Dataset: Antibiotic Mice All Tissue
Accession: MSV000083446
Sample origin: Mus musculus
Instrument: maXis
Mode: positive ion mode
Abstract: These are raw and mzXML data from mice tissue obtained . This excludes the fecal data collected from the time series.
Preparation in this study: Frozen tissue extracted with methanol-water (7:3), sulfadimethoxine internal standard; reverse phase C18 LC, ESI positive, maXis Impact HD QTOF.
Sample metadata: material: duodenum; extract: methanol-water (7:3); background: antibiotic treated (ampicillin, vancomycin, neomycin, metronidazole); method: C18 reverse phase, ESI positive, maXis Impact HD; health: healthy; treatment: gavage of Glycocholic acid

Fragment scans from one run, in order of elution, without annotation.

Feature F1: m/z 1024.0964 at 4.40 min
516.299	100
498.290	79
480.275	68
462.266	42
1015.591	31
517.304	26
1016.598	22
499.292	21
463.276	12
481.280	11
518.289	11
496.271	9
482.285	8
500.284	7

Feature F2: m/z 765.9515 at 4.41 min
462.270	100
480.280	73
498.289	67
516.298	38
463.275	33
464.283	23
481.281	19
499.294	18
337.251	12
517.298	11
500.292	7
482.282	6
319.247	5
338.272	5

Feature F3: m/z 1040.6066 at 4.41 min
1031.601	100
498.293	86
1032.597	83
516.301	82
462.268	76
480.280	60
517.299	38
499.295	36
481.283	26
1033.588	26
533.320	22
538.273	21
463.274	19
519.303	16

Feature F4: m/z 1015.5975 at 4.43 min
462.266	100
480.278	67
498.288	47
463.272	33
481.281	22
516.293	21
499.292	17
464.270	13
482.284	9
500.286	9
337.250	9
517.299	7
338.262	6
745.889	4

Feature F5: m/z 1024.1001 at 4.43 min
498.288	100
462.266	76
516.299	63
480.282	33
499.291	25
481.272	22
463.272	14
337.244	14
1021.550	13
1015.617	11
464.282	11
1015.565	10
481.204	10
500.294	10

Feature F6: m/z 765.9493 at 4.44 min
462.268	100
498.289	59
480.277	49
463.271	40
516.299	34
481.279	28
499.287	21
337.249	18
464.263	18
463.231	9
517.303	8
498.220	7
501.308	6
227.105	6

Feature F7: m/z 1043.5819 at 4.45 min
1031.593	100
498.289	91
516.301	75
1032.596	67
462.264	53
1033.597	40
533.324	36
480.275	34
499.298	27
481.279	25
538.275	25
463.262	22
517.302	18
518.293	11

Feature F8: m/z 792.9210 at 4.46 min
462.266	100
498.294	52
480.277	43
463.272	43
516.294	26
481.284	13
464.265	13
538.284	12
517.309	12
215.141	11
203.103	10
500.275	10
337.256	9
433.208	9

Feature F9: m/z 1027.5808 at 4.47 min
498.288	100
516.299	99
480.277	47
462.267	30
499.289	16
517.302	14
1013.583	9
481.281	7
463.272	5
1014.581	3
500.287	2
518.307	2
1015.598	1
1016.611	1

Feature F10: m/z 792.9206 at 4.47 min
462.270	100
480.284	69
498.286	52
463.269	33
481.283	27
337.255	23
538.283	20
516.302	19
102.051	11
517.301	11
464.262	11
499.294	9
533.322	8
337.227	8

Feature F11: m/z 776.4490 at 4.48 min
462.266	100
480.277	69
498.287	61
516.297	33
463.269	30
481.279	23
499.290	21
337.251	11
517.301	10
464.267	9
482.279	7
500.287	6
518.297	4
338.254	3

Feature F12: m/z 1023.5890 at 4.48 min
516.299	100
480.280	52
498.292	49
462.265	31
499.291	23
1016.615	17
1015.604	12
1017.603	11
1015.567	9
517.298	9
500.289	8
518.301	8
481.284	8
497.275	7

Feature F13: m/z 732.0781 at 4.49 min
244.128	100
315.167	20
245.132	16
462.268	12
147.076	8
480.280	7
214.129	6
215.137	4
586.278	4
328.182	4
246.134	4
243.172	3
245.188	3
197.093	3

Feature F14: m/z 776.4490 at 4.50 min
462.267	100
480.277	65
498.288	62
516.298	34
463.270	30
481.281	20
499.291	18
517.301	11
337.251	10
464.269	9
500.292	7
482.278	6
518.299	3
338.255	3

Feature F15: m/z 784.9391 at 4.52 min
538.282	100
462.262	72
480.278	43
516.295	43
498.292	43
463.264	33
539.281	27
540.278	15
499.286	13
520.259	13
481.283	12
337.256	10
482.276	8
517.305	7

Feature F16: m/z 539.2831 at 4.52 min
148.003	100
484.251	52
413.269	30
395.257	24
502.258	14
485.254	12
414.280	11
319.244	10
359.231	10
503.270	9
337.248	9
199.150	8
377.246	8
465.283	8

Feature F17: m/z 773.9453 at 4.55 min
462.267	100
480.277	69
498.288	62
516.297	35
463.270	33
481.280	21
499.291	18
517.302	10
337.251	9
464.268	8
482.277	5
500.290	5
518.304	3
338.254	2

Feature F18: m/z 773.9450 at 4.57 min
462.267	100
480.277	67
498.287	64
516.299	36
463.270	31
481.282	18
499.291	18
337.252	10
517.303	10
464.269	9
482.279	6
500.292	5
518.296	3
338.255	2

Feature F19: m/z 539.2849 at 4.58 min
148.003	100
413.265	36
484.249	32
395.255	17
502.255	12
520.266	11
485.256	10
396.262	8
197.129	7
337.257	7
150.000	7
503.267	7
229.162	7
414.269	6

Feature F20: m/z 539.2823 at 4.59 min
148.003	100
484.243	39
395.249	21
502.256	21
413.262	18
485.252	12
337.248	12
159.120	9
149.997	8
377.240	7
520.272	7
359.234	6
396.263	6
486.234	6

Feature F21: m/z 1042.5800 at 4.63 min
498.288	100
462.265	83
516.296	65
480.275	65
1031.595	61
1032.586	55
538.280	28
463.268	26
1033.593	23
481.277	23
533.324	21
518.302	19
464.264	19
499.284	18

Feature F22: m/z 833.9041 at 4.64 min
462.263	100
463.265	40
215.135	28
498.281	26
328.216	24
441.304	20
337.253	17
338.253	14
480.283	13
481.277	11
538.280	10
516.290	10
187.146	9
263.138	9

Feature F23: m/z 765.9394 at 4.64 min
462.268	100
480.277	78
498.286	55
337.249	42
516.296	38
463.269	37
499.291	21
462.227	17
464.260	15
517.305	11
481.282	10
538.277	7
500.296	7
602.997	6

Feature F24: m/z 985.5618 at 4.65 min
498.286	100
516.295	98
462.264	65
480.278	54
517.302	35
463.270	25
499.293	24
481.270	17
337.248	14
518.299	12
147.073	10
482.252	9
500.285	9
472.262	7

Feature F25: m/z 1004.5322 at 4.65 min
462.263	100
516.296	59
480.278	55
498.290	48
538.282	33
463.256	25
481.277	23
517.299	18
499.283	16
229.154	14
462.199	8
539.279	8
535.322	8
500.285	8

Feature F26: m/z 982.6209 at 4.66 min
462.263	100
480.275	59
498.287	52
516.295	35
463.268	35
499.290	21
481.277	20
471.254	13
517.299	12
337.253	12
147.075	9
464.269	8
338.253	5
413.297	5

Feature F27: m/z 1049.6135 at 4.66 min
462.266	100
516.296	97
480.278	55
498.287	48
1032.588	39
463.267	34
533.325	34
1031.584	34
538.278	30
499.288	24
517.297	21
481.281	19
337.248	19
1033.584	17

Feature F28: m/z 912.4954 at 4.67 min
462.266	100
480.278	64
463.267	45
516.297	33
498.287	27
337.251	24
481.273	10
499.290	10
338.243	8
538.279	7
482.275	7
517.298	7
464.272	6
276.122	6

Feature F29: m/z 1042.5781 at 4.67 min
462.266	100
480.276	66
498.288	65
516.300	60
538.275	51
1031.596	37
481.278	24
517.303	19
463.269	18
499.287	17
1032.610	15
1033.615	11
483.276	10
1040.605	10

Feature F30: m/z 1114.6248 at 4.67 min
462.266	100
480.274	61
498.293	40
516.299	31
481.275	16
463.274	15
538.277	15
482.275	10
500.289	9
499.297	9
227.141	7
1032.620	7
228.129	6
520.263	6

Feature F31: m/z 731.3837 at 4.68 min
263.137	100
264.139	20
462.265	10
290.115	5
219.080	5
376.219	3
463.265	2
229.155	2
86.094	2
265.147	2
480.277	2
215.143	2
126.021	2
337.243	2

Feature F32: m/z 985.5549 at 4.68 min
462.265	100
480.272	74
498.285	54
516.300	44
463.267	32
499.292	23
481.279	22
464.267	22
500.293	16
517.295	14
263.140	12
337.248	12
147.078	10
538.263	10

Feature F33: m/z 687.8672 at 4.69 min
263.137	100
212.100	50
147.076	34
260.156	18
462.262	16
264.141	15
214.113	15
130.048	14
471.250	14
228.129	13
184.102	11
129.100	10
327.196	10
337.254	9

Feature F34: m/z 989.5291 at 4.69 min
462.267	100
480.270	73
498.287	55
463.269	40
263.135	31
337.253	20
538.278	19
147.077	19
499.306	16
471.259	15
516.296	14
481.279	13
500.296	11
539.283	11

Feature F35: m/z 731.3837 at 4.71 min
263.137	100
215.139	25
462.264	17
264.139	11
277.150	11
463.267	8
216.138	6
554.249	5
120.083	5
219.077	5
244.124	4
243.138	4
229.120	4
86.096	4

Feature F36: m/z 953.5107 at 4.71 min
462.264	100
480.272	43
498.284	33
463.270	26
337.252	18
464.255	17
538.281	14
516.309	14
481.279	13
215.137	13
539.276	12
247.109	11
949.462	10
244.161	10

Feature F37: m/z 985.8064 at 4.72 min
462.266	100
480.280	46
463.268	39
498.289	30
263.136	30
538.281	24
337.250	20
499.290	15
481.286	13
516.307	12
464.270	12
482.262	11
147.072	10
517.309	10

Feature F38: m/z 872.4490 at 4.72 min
462.266	100
480.272	50
463.267	39
316.186	34
337.249	31
464.272	21
481.277	14
498.290	13
229.152	12
211.148	11
870.426	11
869.393	10
516.292	10
204.099	9

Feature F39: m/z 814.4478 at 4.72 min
462.261	100
480.276	52
337.250	46
481.276	25
463.264	25
373.203	20
229.144	19
129.103	16
215.136	16
242.110	16
498.286	15
201.122	15
260.110	15
161.122	15

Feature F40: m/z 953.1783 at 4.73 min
462.266	100
480.276	57
463.275	36
498.285	33
481.281	17
482.296	14
520.282	14
538.281	12
603.315	11
478.253	11
244.169	11
159.089	10
187.101	10
601.316	10

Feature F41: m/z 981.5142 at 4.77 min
462.263	100
480.276	67
498.286	52
981.528	31
463.272	25
464.270	17
481.279	17
726.411	15
538.284	13
520.273	13
978.502	12
229.159	12
500.261	11
244.123	10

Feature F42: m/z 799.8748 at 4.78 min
462.267	100
150.056	85
120.079	46
799.881	44
249.124	37
480.279	34
129.103	29
337.247	27
263.139	23
463.266	21
229.154	18
538.279	17
499.280	15
166.085	15

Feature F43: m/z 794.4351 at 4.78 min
419.226	100
263.137	90
532.311	35
504.318	34
401.214	26
249.122	20
362.203	17
514.306	16
221.124	16
264.139	16
173.127	15
462.272	11
533.315	11
794.434	11

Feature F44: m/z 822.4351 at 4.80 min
652.338	100
129.100	71
653.336	55
392.192	40
245.126	37
462.268	33
562.302	31
229.155	31
408.208	27
691.345	27
217.126	26
521.239	25
277.118	25
268.166	24

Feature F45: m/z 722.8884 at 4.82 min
300.154	100
187.071	66
573.311	44
272.158	43
573.820	39
722.893	26
375.228	26
254.152	18
301.160	18
86.096	18
260.198	17
129.103	17
450.232	15
273.159	13

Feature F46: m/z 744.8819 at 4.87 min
488.250	100
147.077	91
260.162	87
489.258	25
185.168	17
342.178	16
130.050	15
215.136	13
490.242	12
391.196	10
470.238	8
490.268	8
242.152	7
360.203	7

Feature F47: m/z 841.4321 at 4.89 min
263.138	100
520.315	25
264.143	17
120.081	11
159.090	7
462.267	6
229.153	6
187.065	6
502.296	6
521.320	6
265.146	6
221.125	6
263.096	6
504.306	6

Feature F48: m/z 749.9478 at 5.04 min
464.280	100
465.284	30
482.291	28
466.287	10
483.299	7
500.300	6
467.287	4
201.123	3
501.303	3
462.263	2
187.108	2
161.093	2
465.229	2
340.273	2

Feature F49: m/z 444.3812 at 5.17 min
444.382	100
260.200	14
426.379	9
428.394	9
222.220	8
261.205	6
130.060	6
84.080	6
260.160	5
156.072	5
262.222	5
143.080	5
220.167	5
97.102	5

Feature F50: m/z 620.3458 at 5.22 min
540.006	100
477.988	31
558.019	30
475.986	23
455.986	19
393.970	18
413.976	16
331.952	14
415.969	11
541.002	9
351.959	7
269.935	7
353.958	6
290.926	6

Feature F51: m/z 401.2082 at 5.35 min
222.183	100
280.169	29
262.181	24
239.142	20
223.187	18
206.187	11
308.173	9
109.052	9
155.140	8
148.071	8
116.017	7
139.030	6
144.011	6
225.109	6

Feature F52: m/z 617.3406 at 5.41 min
129.104	100
136.073	52
120.080	51
110.070	49
229.099	48
197.160	45
203.129	42
173.098	31
201.126	30
215.136	28
183.113	27
371.238	27
145.060	27
215.119	26

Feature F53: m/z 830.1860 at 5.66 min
343.187	100
230.106	87
442.258	48
315.192	43
159.071	30
557.277	30
656.352	27
86.095	25
215.132	20
217.076	16
187.138	14
201.121	14
414.257	12
424.244	12

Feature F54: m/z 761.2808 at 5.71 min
299.129	100
475.156	22
300.132	17
476.158	7
301.133	3
287.129	2
129.096	2
120.078	1

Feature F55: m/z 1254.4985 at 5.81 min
475.170	100
299.138	42
761.309	25
476.168	19
762.302	15
656.343	8
1245.539	7
709.347	7
1250.086	7
586.284	7
1246.535	6
763.289	6
1222.165	6
470.217	6

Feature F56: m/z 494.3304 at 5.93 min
184.071	100
156.075	89
110.071	43
227.114	23
126.023	14
125.004	12
209.101	11
85.068	8
157.085	8
309.242	8
177.083	7
95.053	7
185.082	7
156.038	7

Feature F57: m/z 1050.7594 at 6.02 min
244.092	100
357.140	71
470.220	48
246.107	34
120.083	31
450.237	27
229.078	27
319.204	25
581.278	23
709.338	23
358.139	22
201.085	21
227.068	20
471.221	18

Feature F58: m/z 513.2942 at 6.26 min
457.228	100
104.107	51
311.251	12
337.252	9
86.093	7
230.115	7
146.984	6
458.231	6
462.260	4
184.071	4
319.241	4
191.105	4
268.229	4
160.080	3

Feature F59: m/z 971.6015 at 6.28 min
494.321	100
495.327	41
337.273	34
104.106	11
184.071	11
494.264	6
500.267	6
338.273	5
478.283	4
494.217	4
496.330	3
139.023	3
497.329	3
217.136	3

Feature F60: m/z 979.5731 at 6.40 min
502.292	100
478.292	56
503.294	27
361.273	24
337.272	22
484.278	22
479.293	18
338.279	10
460.286	9
362.278	7
500.270	5
485.288	5
184.074	4
216.066	4

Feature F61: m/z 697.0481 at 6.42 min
488.255	100
559.293	68
242.148	43
86.098	27
243.131	26
489.255	25
672.375	23
484.275	23
355.231	21
197.127	18
431.230	14
673.364	12
356.218	12
560.287	10

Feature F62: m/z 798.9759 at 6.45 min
104.106	100
542.318	62
520.337	49
566.314	22
105.110	21
544.343	14
521.347	12
539.312	10
543.327	9
184.072	9
502.318	7
483.243	7
502.351	7
244.174	5

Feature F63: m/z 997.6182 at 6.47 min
520.337	100
544.337	90
521.340	28
545.341	25
104.106	16
184.073	16
542.322	14
522.343	7
543.327	5
546.344	3
502.327	3
185.073	2
545.257	2
526.321	2

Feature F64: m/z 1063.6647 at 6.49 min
520.335	100
544.339	70
542.323	63
1063.653	29
521.335	25
545.338	24
104.108	22
543.325	21
184.074	16
1061.624	7
313.274	7
568.330	6
483.245	6
566.309	6

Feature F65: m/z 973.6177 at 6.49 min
520.338	100
521.342	19
184.074	12
104.106	12
522.347	7
313.278	3
542.303	3
970.373	2
528.299	2
105.117	2
130.092	2
295.176	2
520.158	2
502.324	1

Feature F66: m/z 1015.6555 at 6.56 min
518.316	100
520.333	99
496.331	96
184.071	89
1015.661	33
521.335	27
519.316	20
1013.645	20
497.338	19
459.245	10
104.107	9
337.275	7
498.342	6
185.073	5

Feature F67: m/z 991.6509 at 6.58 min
496.330	100
184.069	58
991.653	29
497.333	25
498.334	4
185.072	3
478.323	2
510.343	2

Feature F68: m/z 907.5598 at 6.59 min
454.284	100
313.267	45
455.288	24
436.274	24
314.270	9
437.279	5
393.232	4
456.292	3
216.060	2
282.275	2
198.047	1

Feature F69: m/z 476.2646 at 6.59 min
433.224	100
313.267	66
194.999	47
434.223	29
314.269	27
415.212	16
449.186	12
337.263	12
308.937	10
290.925	9
353.262	8
176.987	8
382.975	8
252.911	6

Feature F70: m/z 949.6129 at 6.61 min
184.071	100
496.332	98
497.339	23
498.340	7
185.078	7
454.287	6
498.253	6
518.320	5
499.266	3
313.271	3
519.323	2
496.214	2
129.103	2
436.274	2

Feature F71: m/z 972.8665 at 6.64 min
496.338	100
488.255	32
497.338	12
339.284	12
914.489	10
518.316	10
519.319	9
175.120	9
431.239	8
246.148	8
480.308	8
521.346	8
243.025	7
341.133	6

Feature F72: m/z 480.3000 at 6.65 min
339.283	100
340.286	24
135.114	13
109.100	10
308.289	10
121.098	9
151.982	7
97.099	7
95.085	7
107.084	6
122.024	6
247.239	6
265.246	5
149.131	5

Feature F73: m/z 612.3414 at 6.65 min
339.283	100
158.078	44
176.088	26
340.287	18
140.069	16
558.308	8
220.034	8
540.301	7
294.066	7
541.306	6
159.084	5
122.053	5
110.060	4
121.100	4

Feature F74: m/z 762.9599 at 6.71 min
104.105	100
518.309	46
184.072	18
496.330	17
459.235	11
519.309	10
762.962	9
497.334	8
105.106	8
478.320	7
496.241	4
337.259	3
498.312	3
542.203	3

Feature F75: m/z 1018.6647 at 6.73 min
496.326	100
1018.665	60
522.338	40
497.328	31
1015.651	24
184.068	19
518.300	15
104.105	11
523.347	11
544.317	11
480.295	11
519.321	10
1014.625	10
496.263	9

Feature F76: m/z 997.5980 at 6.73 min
522.340	100
184.068	98
518.308	85
496.327	47
497.327	30
519.313	22
520.320	21
104.104	17
498.332	16
523.342	15
480.297	11
459.235	7
339.282	6
544.322	5

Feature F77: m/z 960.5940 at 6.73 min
480.298	100
339.282	37
481.301	29
462.286	21
340.285	8
482.307	6
463.292	5
419.245	4
216.059	3
308.285	3
464.295	1
420.242	1

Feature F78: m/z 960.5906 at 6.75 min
480.297	100
339.282	35
481.301	26
462.287	21
340.284	9
482.305	8
463.292	5
419.248	4
216.058	2
308.288	2
464.294	1
265.248	1
522.340	1
483.308	1

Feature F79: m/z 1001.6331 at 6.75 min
522.343	100
184.068	71
523.345	28
480.297	7
518.308	6
524.348	5
185.071	4
520.326	4
496.325	3
519.321	2
339.282	2
521.332	2
504.331	2
481.303	2

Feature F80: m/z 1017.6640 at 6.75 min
184.069	100
496.331	90
522.347	63
1017.673	31
523.348	27
497.335	26
480.304	12
540.353	11
104.104	10
339.274	9
438.283	9
518.314	8
498.335	7
521.336	7

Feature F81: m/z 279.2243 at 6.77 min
95.084	100
93.068	52
81.068	49
91.051	39
105.068	30
131.084	30
109.098	25
107.082	23
119.081	21
172.949	21
77.035	17
121.098	14
190.955	14
80.055	13

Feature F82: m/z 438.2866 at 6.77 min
266.277	100
284.288	22
267.281	22
155.006	9
98.982	5
285.293	4
175.115	3
364.247	3
438.293	2
140.064	2
198.047	2
420.276	2
84.079	2
158.088	2

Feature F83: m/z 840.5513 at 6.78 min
544.323	100
485.252	36
545.330	25
542.310	14
486.256	10
146.977	10
546.332	7
483.236	6
543.306	4
104.107	4
518.312	3
339.282	3
86.095	2
485.178	2

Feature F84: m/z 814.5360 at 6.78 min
518.308	100
459.237	34
519.311	23
104.105	23
460.241	7
520.318	5
184.068	2
461.232	1
459.154	1
86.095	1
282.274	1

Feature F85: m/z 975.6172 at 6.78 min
496.329	100
488.246	51
559.282	31
356.186	29
497.336	22
246.151	21
317.186	20
257.118	16
104.105	15
801.400	14
136.073	12
431.228	12
672.359	12
489.245	11

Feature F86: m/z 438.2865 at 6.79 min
266.277	100
267.280	21
284.292	14
112.995	8
266.240	7
140.066	6
155.007	6
109.101	5
98.983	5
175.111	5
116.065	4
420.287	4
112.084	3
124.995	3

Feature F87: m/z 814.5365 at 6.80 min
518.309	100
459.237	32
104.105	29
519.309	25
184.069	9
460.239	8
282.271	4
520.325	4
86.094	4
461.257	3
516.300	2
283.275	2
242.142	2
314.168	2

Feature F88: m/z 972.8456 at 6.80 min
488.238	100
313.265	81
496.330	63
559.284	55
246.150	47
489.247	35
356.184	28
431.223	27
175.116	24
467.259	24
247.151	19
485.271	16
496.284	14
914.475	14

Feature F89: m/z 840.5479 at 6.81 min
544.323	100
545.325	35
104.104	34
485.252	28
486.256	9
146.979	5
542.316	5
546.327	4
105.109	3
184.072	3
86.097	3
120.074	2
188.101	2
243.128	2

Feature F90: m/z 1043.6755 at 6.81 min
522.340	100
523.344	24
1043.680	18
104.104	9
184.068	7
524.346	5
544.324	4
625.440	4
520.321	3
504.337	2
518.306	2
536.351	1
519.316	1
545.324	1

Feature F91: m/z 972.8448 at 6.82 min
488.245	100
559.282	45
317.182	40
313.264	32
246.149	30
431.225	28
672.366	28
489.255	26
496.327	24
356.187	21
522.340	20
175.112	18
545.334	18
544.337	14
